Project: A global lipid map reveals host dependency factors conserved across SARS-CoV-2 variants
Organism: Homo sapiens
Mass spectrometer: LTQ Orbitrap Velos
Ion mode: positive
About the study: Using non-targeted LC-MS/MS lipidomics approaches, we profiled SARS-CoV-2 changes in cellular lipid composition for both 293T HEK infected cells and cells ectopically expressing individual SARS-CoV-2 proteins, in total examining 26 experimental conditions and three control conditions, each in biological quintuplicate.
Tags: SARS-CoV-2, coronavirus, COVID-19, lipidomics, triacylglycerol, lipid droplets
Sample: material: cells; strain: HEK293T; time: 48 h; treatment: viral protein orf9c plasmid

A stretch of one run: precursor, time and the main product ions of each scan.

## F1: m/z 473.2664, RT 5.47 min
456.3621: 100
464.8627: 82
455.2608: 81
413.3882: 69
391.2580: 63
400.3545: 55
415.1380: 44
438.9644: 43
123.0907: 41
316.1896: 36
446.9802: 25
408.8119: 25
437.1211: 24
386.3600: 20
341.2450: 20
449.9670: 20
301.1302: 19
432.2526: 19
331.0121: 17
464.1591: 17
121.1604: 14
417.3516: 12
286.3241: 8
142.1341: 8
371.3638: 8
429.0639: 7
240.9596: 7
351.3755: 7

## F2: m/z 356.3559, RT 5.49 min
338.1884: 100
339.3203: 55
325.2960: 40
264.2640: 31
183.1198: 14
126.9352: 12
315.0885: 11
224.0155: 11
296.3330: 11
298.8944: 10
145.1723: 9
230.2544: 9
297.3549: 8
324.6572: 7
225.2684: 6
300.1484: 6
105.0242: 6
181.1958: 5
254.1970: 5
264.9745: 5
259.2108: 4

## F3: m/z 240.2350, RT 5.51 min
181.2243: 100
150.1889: 95
222.2000: 76
169.8548: 29
166.1888: 29
171.1582: 28
212.2167: 23
127.0860: 17
152.0718: 14
164.1156: 13
208.1613: 11
217.0410: 8
165.1149: 5

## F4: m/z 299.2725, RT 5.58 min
238.2368: 100
100.1289: 6
254.1682: 6

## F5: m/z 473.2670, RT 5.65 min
456.4659: 100
321.3729: 51
357.2453: 40
241.0806: 28
397.3852: 22
429.2299: 20
417.2612: 20
454.5049: 18
408.9904: 16
415.3593: 15
444.3640: 13
412.3224: 13
455.5005: 11
385.2681: 10
223.2528: 9
464.4597: 8
275.3033: 8
325.1273: 8
330.2695: 8
391.2410: 8
432.3888: 5
128.9822: 4
405.3410: 4

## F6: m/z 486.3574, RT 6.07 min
469.4273: 100
399.2407: 97
468.5743: 16
360.4054: 8
477.7553: 7
359.1201: 5

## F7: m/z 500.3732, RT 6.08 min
102.1281: 100
359.2624: 12
129.0546: 4

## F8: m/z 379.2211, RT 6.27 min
239.1241: 100
321.1675: 42
133.0227: 38
229.2708: 24
89.0839: 23
273.2457: 17
177.1116: 16
361.3080: 8
318.2862: 6
185.1598: 6
221.0969: 6
195.1430: 5
335.3326: 5
85.0706: 4
151.1201: 4

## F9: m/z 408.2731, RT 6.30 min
321.1687: 100
390.1743: 12
391.3430: 10
376.3723: 10
306.3275: 6
392.0374: 5
224.2767: 5

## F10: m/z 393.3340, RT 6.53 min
172.1645: 100
375.2777: 80
220.0516: 23
170.2045: 21
310.9991: 13
333.2257: 12
331.3641: 9
157.9999: 9
221.0509: 9
376.2099: 8
351.4298: 8
357.2506: 8
155.0811: 7
334.0435: 7
180.1042: 7
290.1785: 6
99.0116: 6
88.0956: 6
330.3917: 6
165.1659: 5
350.3069: 5
349.3344: 5
337.2281: 5
130.0591: 4
231.2224: 4
222.0176: 4

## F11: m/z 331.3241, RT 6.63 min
270.2712: 100
269.2681: 29
268.2646: 12

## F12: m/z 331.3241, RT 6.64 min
269.3265: 100
270.3152: 43
268.3360: 18
